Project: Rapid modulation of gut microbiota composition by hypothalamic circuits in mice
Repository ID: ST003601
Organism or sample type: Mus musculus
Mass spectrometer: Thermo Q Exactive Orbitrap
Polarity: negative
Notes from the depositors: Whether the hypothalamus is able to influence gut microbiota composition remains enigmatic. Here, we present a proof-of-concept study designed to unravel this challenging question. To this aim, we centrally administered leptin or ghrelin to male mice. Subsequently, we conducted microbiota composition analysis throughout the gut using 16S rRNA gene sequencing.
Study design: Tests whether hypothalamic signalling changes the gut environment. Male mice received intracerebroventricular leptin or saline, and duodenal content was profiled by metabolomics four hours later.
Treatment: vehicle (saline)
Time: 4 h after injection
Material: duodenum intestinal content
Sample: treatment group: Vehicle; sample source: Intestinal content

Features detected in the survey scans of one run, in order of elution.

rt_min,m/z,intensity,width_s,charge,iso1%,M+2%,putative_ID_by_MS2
2.06,295.0672,1.9e7,10,1,10,2,
2.06,411.0783,1.4e7,10,-,-,-,
2.06,268.0309,1.3e7,17,1,7,2,
2.06,263.0407,1.1e7,13,1,10,1,
2.06,112.9893,7.1e6,10,-,-,-,
2.06,129.0207,7.1e6,13,1,5,-,
2.06,99.0097,6.7e6,20,1,4,-,
2.06,208.9865,6.0e6,13,1,7,33,
2.06,145.0155,6.0e6,10,1,5,-,
2.06,323.0621,3.6e6,13,1,14,-,C11H15O11-
2.06,111.0102,3.0e6,10,-,-,-,
2.06,319.0284,2.7e6,13,1,9,-,
2.06,236.0052,2.2e6,13,-,-,-,
2.06,281.0513,1.5e6,10,-,-,-,
2.06,332.9788,1.5e6,13,1,13,62,
2.06,85.0300,1.3e6,13,-,-,-,
2.06,249.0253,1.1e6,10,-,-,-,
2.12,91.0044,7.1e7,13,-,-,-,
2.12,116.0367,1.2e6,13,-,-,-,
2.17,161.0467,5.2e6,13,1,6,-,C6H9O5-
2.17,90.0284,1.4e6,43,-,-,-,
2.23,778.5715,9.6e5,13,1,42,-,
2.28,188.0031,1.7e6,13,-,-,-,
2.34,209.0132,2.4e6,13,-,-,-,
2.39,115.0050,7.7e7,13,1,4,1,
2.39,179.0394,2.9e7,13,1,6,5,
2.39,231.0150,2.1e7,13,1,9,1,
2.39,160.0627,8.4e6,13,1,7,-,
2.39,387.2026,3.4e6,13,1,21,-,
2.39,161.0103,3.0e6,13,-,-,-,
2.39,295.0493,2.6e6,13,-,-,-,C10H15O8S-
2.39,817.5039,1.8e6,13,1,58,-,
2.39,429.2133,1.0e6,16,1,19,-,
2.39,388.1800,9.5e5,13,1,20,-,
2.50,196.9770,2.6e7,13,1,4,4,
2.50,87.0094,1.2e7,20,1,5,-,
2.56,343.1627,2.1e6,13,1,13,-,
2.56,415.1977,1.2e6,13,1,26,-,
2.56,165.0236,9.7e5,10,1,12,-,
2.56,406.1583,9.6e5,13,-,-,-,
2.56,68.9958,9.0e5,23,-,-,-,
2.61,496.2739,3.8e7,26,1,28,2,
2.61,510.2529,1.4e7,13,1,28,-,
2.61,61.9883,8.5e6,13,-,-,-,
2.61,126.9372,4.5e6,13,1,2,65,
2.61,494.2579,4.1e6,13,1,27,-,
2.61,217.0181,3.8e6,13,-,-,-,
2.61,515.2682,3.1e6,13,1,28,-,
2.61,154.9998,3.1e6,13,1,6,-,
2.61,80.9753,3.1e6,13,-,-,-,
2.61,554.3167,2.6e6,13,1,31,-,C29H48NO7S-
2.61,392.1388,2.5e6,13,1,16,-,
2.61,769.5055,1.5e6,13,1,44,-,
2.61,226.9969,1.2e6,13,1,7,15,
2.61,82.9723,1.1e6,10,-,-,-,
2.61,145.0518,1.1e6,13,-,-,-,
2.61,133.0155,9.2e5,13,-,-,-,
2.61,538.3198,9.2e5,23,-,-,-,
2.61,133.0519,9.2e5,13,-,-,-,
2.61,262.0025,9.1e5,13,-,-,-,
2.61,128.0189,9.1e5,13,-,-,-,
2.66,273.0074,1.2e7,19,1,10,3,
2.66,242.9969,1.9e6,19,1,10,-,
2.66,187.0733,1.8e6,13,-,-,-,
2.66,364.1801,1.6e6,16,1,14,-,
2.66,82.9546,1.1e6,10,-,-,-,
2.72,464.3017,4.2e6,16,1,27,5,
2.83,128.0367,2.5e7,16,1,5,1,
2.83,182.0467,4.2e6,16,1,8,-,
2.83,175.0257,2.9e6,10,-,-,-,
2.88,160.0449,1.3e8,13,1,6,5,
2.88,91.0044,7.2e7,19,1,2,-,
2.88,164.0520,9.9e6,16,1,2,4,
2.88,206.0499,5.8e6,13,1,6,5,
2.88,344.0399,3.3e6,13,1,9,4,
2.88,481.2077,3.3e6,16,1,23,5,
2.88,321.0949,3.1e6,13,1,14,-,
2.93,119.0363,2.4e6,13,1,4,-,
3.04,245.0125,1.8e6,29,1,12,4,
3.04,133.9930,1.1e6,23,-,-,-,
3.10,91.0043,7.1e7,26,-,-,-,
3.26,126.9063,7.9e7,13,-,-,-,
3.26,110.9771,6.2e7,13,1,1,5,
3.26,172.9114,2.3e6,10,-,-,-,
3.31,512.2693,3.3e8,13,1,31,3,C26H42NO7S-
3.31,498.2898,8.4e7,16,1,29,3,
3.31,196.9769,1.4e7,13,1,6,5,
3.31,333.0077,1.9e6,10,-,-,-,
3.31,128.0705,1.3e6,13,-,-,-,
3.31,246.9920,1.0e6,13,-,-,-,
3.37,496.2738,1.5e7,16,1,28,-,
3.37,510.2528,3.7e6,13,1,34,-,
3.37,61.9882,3.4e6,13,-,-,-,
3.37,189.0413,1.7e6,16,-,-,-,
3.37,154.9998,1.3e6,36,1,6,-,
3.37,545.2775,1.1e6,13,1,35,-,
3.42,498.2529,1.7e6,13,1,25,-,
3.42,247.0031,1.0e6,10,-,-,-,
3.48,210.0084,9.3e5,13,-,-,-,
3.53,188.0574,1.9e7,16,1,8,1,
3.53,146.0472,9.6e6,13,1,6,-,
3.53,195.0518,6.5e6,16,1,6,1,
3.53,61.9883,6.4e6,23,-,-,-,
3.53,185.0231,4.9e6,13,1,6,30,
3.53,149.0466,2.4e6,26,1,6,-,
3.53,119.0363,1.4e6,33,-,-,-,
3.64,128.0366,1.5e6,16,-,-,-,
3.69,91.0044,7.3e7,36,1,2,-,
3.69,146.0294,6.8e6,16,-,-,-,
3.69,132.8691,1.8e6,13,-,-,-,
3.69,351.0693,1.2e6,16,1,12,9,
3.69,699.4993,9.5e5,36,1,44,15,
3.75,61.9883,2.3e7,13,-,-,-,
3.75,89.0251,1.1e7,43,-,-,-,
3.75,212.0419,2.6e6,23,1,5,2,
3.75,134.8663,1.2e6,26,-,-,-,
3.75,254.0154,1.2e6,20,1,7,-,
3.75,671.4664,1.1e6,33,-,-,-,
3.80,61.9883,2.3e7,20,-,-,-,
3.86,147.0311,3.2e6,20,1,6,-,
3.86,132.8691,1.5e6,36,-,-,-,
4.13,498.2902,6.3e7,49,1,30,3,
4.30,61.9883,1.3e6,26,-,-,-,
4.35,512.2692,4.7e7,23,1,30,3,C26H42NO7S-
4.35,312.0950,2.0e6,16,1,10,-,
4.46,212.0030,2.3e6,10,-,-,-,
4.46,515.2669,1.3e6,16,-,-,-,
4.51,494.2579,1.2e6,13,1,33,-,
4.57,135.0326,9.9e7,10,1,6,-,
4.57,181.0377,2.9e6,13,1,5,-,
4.57,174.0417,2.0e6,16,1,5,-,
4.57,554.3165,1.7e6,16,1,37,-,
4.57,136.0295,1.4e6,16,-,-,-,
4.57,171.0090,8.8e5,16,-,-,-,
4.62,279.9954,1.3e6,16,1,9,7,
4.62,745.5037,1.2e6,16,1,45,-,
4.67,91.0044,7.6e7,26,-,-,-,
4.67,254.9818,8.5e6,23,1,5,4,C6H7O9S-
4.67,747.5190,2.8e6,19,1,40,10,
4.67,128.0367,1.2e6,65,-,-,-,
4.73,212.0419,1.2e6,29,1,4,-,
4.78,126.9372,1.3e6,49,1,3,-,
4.78,132.8691,1.0e6,10,-,-,-,
4.84,187.0733,3.6e6,20,1,6,2,
4.84,86.0001,1.3e6,32,-,-,-,
4.89,91.0044,7.8e7,20,1,0,-,
4.89,173.0101,9.1e6,26,1,6,1,
4.89,105.0205,7.6e6,33,1,3,1,
4.89,185.0231,7.6e6,26,1,5,32,
4.89,147.0311,2.1e6,29,1,5,-,
4.89,154.9998,1.9e6,36,1,6,-,
4.89,117.0207,1.4e6,20,-,-,-,
4.89,132.8692,1.3e6,16,-,-,-,
4.89,128.0366,1.2e6,49,-,-,-,
4.89,570.3112,1.0e6,23,1,34,5,
4.89,80.9753,9.2e5,62,-,-,-,
4.95,195.0518,6.2e6,39,1,6,1,
4.95,61.9883,5.0e6,26,-,-,-,
4.95,226.9970,3.6e6,20,1,7,6,
4.95,149.0467,2.3e6,39,-,-,-,
4.95,404.1929,1.6e6,13,1,19,-,
4.95,421.1367,9.9e5,16,1,22,-,C18H21N4O8-
4.95,254.0155,8.8e5,26,1,6,-,
4.95,128.9343,8.8e5,49,-,-,-,
5.00,68.9958,9.5e5,75,-,-,-,
5.06,279.0390,1.2e7,16,1,9,32,
5.06,306.0580,7.0e6,16,1,9,2,
5.06,92.0077,1.8e6,55,-,-,-,
5.06,349.0892,1.4e6,16,1,12,-,
5.06,86.0001,1.2e6,49,-,-,-,
5.11,289.0678,1.8e7,16,1,11,2,
5.11,243.0624,1.1e7,16,1,10,-,
5.11,395.0961,3.0e6,13,1,14,-,
5.11,758.3579,2.3e6,20,1,39,11,
5.16,151.0273,9.7e7,16,1,6,-,
5.16,666.3190,3.3e6,16,1,37,9,
5.16,303.0596,2.7e6,13,1,9,-,
5.16,152.0243,1.4e6,13,1,7,-,
5.16,214.0225,1.2e6,16,1,6,-,
5.22,91.0044,7.9e7,26,-,-,-,
5.27,173.0577,9.5e5,16,1,7,-,
5.38,133.0155,2.1e7,33,1,4,1,
5.44,145.0154,3.6e6,16,1,6,-,
5.71,61.9883,1.3e6,45,-,-,-,
5.98,514.2849,1.9e8,26,1,31,3,Taurocholic acid; C26H45NO7S [M-H]-
6.03,117.0206,1.3e6,29,-,-,-,
6.09,91.0043,7.6e7,13,-,-,-,
6.14,512.2694,1.3e8,13,1,30,-,C26H42NO7S-
6.19,510.2528,3.5e6,13,1,26,-,
6.25,91.0044,8.5e7,10,-,-,-,
6.25,133.0155,1.4e7,30,1,4,-,
6.25,89.0251,5.3e6,23,-,-,-,
6.25,209.0673,5.0e6,10,1,6,-,
6.30,91.0043,8.7e7,26,-,-,-,
6.47,92.0077,2.0e6,69,-,-,-,
6.58,89.0250,4.2e6,17,-,-,-,
6.63,766.5424,1.4e6,13,1,47,14,
6.80,742.5404,1.8e6,13,1,45,12,
6.85,91.0043,9.2e7,39,-,-,-,
6.96,833.5201,1.0e6,13,-,-,-,
7.01,514.2850,5.7e8,19,1,30,3,
7.01,128.5745,2.4e6,19,-,-,-,
7.07,514.3170,2.0e6,19,1,49,-,
7.07,514.2337,1.6e6,16,1,26,14,
7.12,512.2685,6.6e6,10,1,27,-,C26H42NO7S-
7.12,61.9883,1.9e6,10,-,-,-,
7.12,528.2623,1.6e6,13,-,-,-,
7.23,128.0366,1.9e6,75,-,-,-,
7.28,221.0308,2.2e6,13,-,-,-,C7H9O8-
7.34,91.0044,1.2e8,23,-,-,-,
7.34,166.0190,6.2e6,13,-,-,-,
7.34,197.0674,2.2e6,13,1,8,-,
7.34,151.0623,2.1e6,13,-,-,-,
7.34,199.9974,1.2e6,16,2,13,-,
7.34,183.9928,1.0e6,62,-,-,-,
7.39,267.0735,9.8e7,13,1,11,1,
7.39,133.0155,2.5e7,55,-,-,-,
7.39,89.0251,8.9e6,26,-,-,-,
7.39,495.1188,3.8e6,13,1,25,-,
7.39,313.0790,3.7e6,13,-,-,-,C11H13N4O7-
7.39,348.0873,3.2e6,16,1,13,4,
7.39,80.9173,2.5e6,13,-,-,-,
7.39,78.9192,2.5e6,16,-,-,-,
7.39,268.0704,1.3e6,13,-,-,-,
7.39,135.0323,1.2e6,13,-,-,-,
7.44,270.9457,1.3e7,16,1,6,95,
7.44,117.0207,5.6e6,55,1,5,-,
7.44,237.0255,1.9e6,42,1,8,-,
7.44,195.0517,1.4e6,58,1,6,-,
7.44,105.0205,1.3e6,39,-,-,-,
7.44,129.0207,1.2e6,45,1,6,-,
7.44,254.9510,1.2e6,13,1,7,96,
7.44,146.0293,1.2e6,55,1,12,5,
7.44,160.0449,1.2e6,52,-,-,-,
7.44,99.0097,1.2e6,42,1,5,-,
7.44,191.0206,1.1e6,29,1,7,-,
7.44,786.5317,9.6e5,19,1,45,14,
7.44,111.0213,8.9e5,62,1,7,-,
7.50,89.0251,8.8e6,19,-,-,-,
7.50,61.9883,4.0e6,19,-,-,-,
7.50,139.0083,2.2e6,10,1,4,-,
7.50,331.0342,1.8e6,13,-,-,-,
7.55,553.1010,4.1e6,13,1,25,-,
7.55,154.9998,1.3e6,35,1,7,-,
7.55,134.0189,1.2e6,55,1,3,-,
7.55,325.1076,1.1e6,10,-,-,-,
7.55,126.9372,1.1e6,58,-,-,-,
7.61,226.9970,1.2e7,23,1,6,-,
7.61,530.2787,1.1e7,13,1,27,4,
7.61,254.0155,1.1e7,23,1,7,2,
7.61,112.9870,7.1e6,62,1,2,-,
7.61,173.0101,3.1e6,58,-,-,-,
7.61,500.2778,2.4e6,10,-,-,-,
7.61,524.2777,1.3e6,10,-,-,-,
7.61,229.1560,1.2e6,13,1,10,-,
7.61,619.2908,1.2e6,10,-,-,-,
7.66,228.9945,2.4e7,62,1,4,1,
7.66,89.0251,8.7e6,29,-,-,-,
7.66,436.2836,2.9e6,10,-,-,-,C21H43NO6P-
7.66,464.3146,1.6e6,10,-,-,-,
7.66,152.0034,1.4e6,13,-,-,-,
7.66,498.2891,8.7e5,13,1,27,-,
7.71,182.9895,3.3e7,65,-,-,-,
7.71,124.9927,2.9e7,10,-,-,-,
7.71,301.0236,9.2e6,13,-,-,-,
7.71,476.2782,5.8e6,10,1,25,-,
7.71,132.8691,1.6e6,32,-,-,-,
7.71,204.1247,1.3e6,13,-,-,-,
7.82,175.0258,5.3e8,13,1,7,1,
7.82,351.0574,6.3e7,13,-,-,-,C12H15O12-
7.82,238.0208,1.3e7,16,1,6,2,
7.82,480.3093,9.3e6,10,1,27,-,
7.82,309.0463,7.5e6,13,1,11,3,
7.82,115.0050,3.9e6,19,1,5,-,
7.82,211.0021,3.9e6,19,1,7,31,
7.82,478.2939,2.0e6,10,1,29,-,LPE 18:1; C23H46NO7P [M-H]-
7.82,289.0175,1.7e6,13,-,-,-,
7.82,690.3192,9.5e5,13,1,29,-,
7.87,452.2780,8.3e6,13,1,21,-,LPE 16:0; C21H44NO7P [M-H]-
7.87,266.0879,1.3e6,26,-,-,-,
7.87,219.0151,1.0e6,58,-,-,-,
7.93,91.0044,1.6e8,46,-,-,-,
7.93,204.0308,1.1e6,10,-,-,-,
7.98,288.6195,5.1e6,13,2,33,-,
7.98,226.9970,3.6e6,10,-,-,-,
7.98,128.0367,2.2e6,56,-,-,-,
7.98,231.9319,1.1e6,13,-,-,-,
7.98,80.9753,9.2e5,68,-,-,-,
8.09,124.9927,2.6e6,13,-,-,-,
8.09,80.9656,1.5e6,13,-,-,-,
8.09,850.5644,1.0e6,10,-,-,-,
8.15,382.1008,2.3e6,14,-,-,-,C14H16N5O8-
8.15,854.5954,9.8e5,14,1,50,17,
8.21,826.5625,3.8e6,10,1,50,23,
8.26,300.1930,1.6e6,13,1,14,-,
8.26,179.0572,8.8e5,13,1,6,-,
8.32,164.0728,1.3e7,13,1,10,-,
8.32,802.5628,4.6e6,16,1,45,14,PC 34:2; C42H80NO8P [M+HCOO]-
8.32,174.0999,1.2e6,10,-,-,-,
8.37,830.5930,1.3e6,26,1,49,17,
8.43,194.1043,3.4e7,20,1,7,1,
8.43,180.0168,1.9e6,10,-,-,-,
8.48,91.0044,1.4e8,36,-,-,-,
8.48,157.0378,2.0e7,13,-,-,-,
8.48,295.6092,2.4e6,13,2,30,-,
8.53,130.0886,3.4e6,13,1,6,-,
8.53,286.1772,2.7e6,13,1,12,-,
8.53,330.2037,2.5e6,13,1,17,-,
8.53,371.2304,1.9e6,9,1,17,-,
8.53,128.0367,1.9e6,26,-,-,-,
8.53,412.2204,1.4e6,13,-,-,-,
8.53,318.1496,1.0e6,9,-,-,-,
8.53,261.1244,1.0e6,13,-,-,-,
8.53,357.2147,9.7e5,9,1,13,-,
8.53,527.3193,9.3e5,9,-,-,-,
8.58,133.0156,4.1e7,16,1,4,1,C4H5O5-
8.58,112.9870,5.6e6,45,1,3,1,
8.58,61.9883,4.6e6,13,-,-,-,
8.58,299.0985,3.2e6,13,-,-,-,
8.58,154.9998,2.7e6,16,1,7,-,
8.58,135.0312,2.3e6,19,1,5,2,
8.58,149.9956,2.2e6,141,-,-,-,
8.58,364.1881,1.4e6,13,-,-,-,
8.58,289.0696,1.4e6,13,-,-,-,
8.58,231.9320,1.2e6,16,-,-,-,
8.58,514.2841,1.2e6,22,1,34,-,
8.58,91.0017,1.1e6,19,-,-,-,
8.64,283.0783,1.7e6,13,-,-,-,
8.64,254.0155,8.9e5,13,-,-,-,
8.69,91.0044,1.4e8,23,1,0,1,
8.69,182.9895,2.6e7,49,-,-,-,
8.69,228.9945,1.6e7,49,1,4,1,
8.69,201.1253,4.5e6,13,1,10,-,
8.69,294.6014,1.0e6,13,-,-,-,
8.75,747.5674,6.3e6,10,1,41,11,
8.75,91.0016,1.0e6,55,-,-,-,
8.80,167.0222,3.2e7,10,1,5,-,
8.80,737.5385,1.5e6,13,1,44,33,
8.80,202.9986,1.1e6,13,-,-,-,
8.86,80.9753,9.4e6,10,-,-,-,
8.86,203.0834,2.8e6,10,-,-,-,
8.86,235.1091,1.4e6,10,-,-,-,
8.86,588.3308,1.1e6,10,-,-,-,
8.91,91.0045,1.4e8,13,1,0,-,
8.91,256.0596,2.6e7,10,1,8,32,
8.91,162.8403,1.4e7,23,-,-,-,
8.91,217.0490,9.9e6,13,1,5,-,
8.91,82.9724,7.4e6,13,-,-,-,
8.91,175.0258,5.8e6,29,1,6,-,C6H7O6-
8.91,226.9970,4.9e6,26,-,-,-,
8.91,414.2359,4.4e6,10,-,-,-,C18H32N5O6-
8.91,357.0894,3.8e6,16,1,13,4,
8.91,450.2124,2.2e6,10,-,-,-,C18H33ClN5O6-
8.91,415.2201,9.5e5,10,-,-,-,
8.91,578.3023,9.0e5,13,1,36,-,
8.91,283.0784,8.8e5,10,-,-,-,
8.96,554.3029,6.4e6,10,1,26,-,
8.96,564.3315,3.9e6,13,-,-,-,LPC 18:2; C26H50NO7P [M+HCOO]-
8.96,70.9462,1.5e6,10,-,-,-,
8.96,255.8223,1.3e6,13,-,-,-,
8.96,231.1354,1.1e6,16,-,-,-,
9.02,558.3344,1.1e7,13,1,29,29,
9.02,568.3629,6.2e6,13,1,32,-,LPC 18:0; C26H54NO7P [M+HCOO]-
9.02,556.3186,1.4e6,13,1,33,15,
9.07,296.6172,5.9e7,13,2,31,-,
9.07,80.9753,3.8e7,13,-,-,-,
9.07,530.3015,1.9e7,10,1,25,31,
9.07,82.9724,1.3e7,13,-,-,-,
9.07,540.3300,1.2e7,10,1,26,5,LPC 16:0; C24H50NO7P [M+HCOO]-
9.07,594.2416,8.1e6,13,1,29,9,
9.07,297.6152,3.9e6,13,2,35,-,
9.07,117.0207,2.5e6,26,-,-,-,
9.18,217.0490,6.8e6,13,1,6,31,
9.18,173.0101,5.1e6,61,-,-,-,
9.18,148.0451,2.1e6,13,-,-,-,
9.18,184.0213,2.0e6,10,1,15,36,
9.18,265.1192,9.7e5,16,-,-,-,
9.23,208.9353,2.6e6,16,-,-,-,
9.23,210.9323,1.0e6,16,-,-,-,
9.29,80.9753,5.9e7,26,1,1,41,
9.29,215.0336,3.4e7,13,1,6,32,
9.29,70.9462,5.4e6,16,-,-,-,
9.29,140.9772,4.1e6,16,-,-,-,
9.29,142.9741,4.0e6,16,-,-,-,
9.29,72.9433,4.0e6,16,-,-,-,
9.29,195.9769,3.3e6,13,-,-,-,
9.29,87.9733,3.0e6,16,-,-,-,
9.29,193.9799,2.6e6,13,-,-,-,
9.29,89.9704,2.0e6,13,-,-,-,
9.29,197.9740,1.5e6,13,-,-,-,
9.29,144.9712,1.2e6,19,-,-,-,
9.29,123.9506,1.0e6,13,-,-,-,
9.29,125.9477,9.4e5,13,-,-,-,
9.34,91.0044,1.5e8,29,-,-,-,
9.39,199.0385,3.0e6,13,-,-,-,
9.39,117.0208,2.8e6,16,-,-,-,
9.39,128.0367,2.4e6,22,-,-,-,
9.39,134.0189,1.8e6,10,-,-,-,
9.39,259.1297,1.6e6,16,1,10,-,
9.39,316.1879,1.2e6,13,-,-,-,
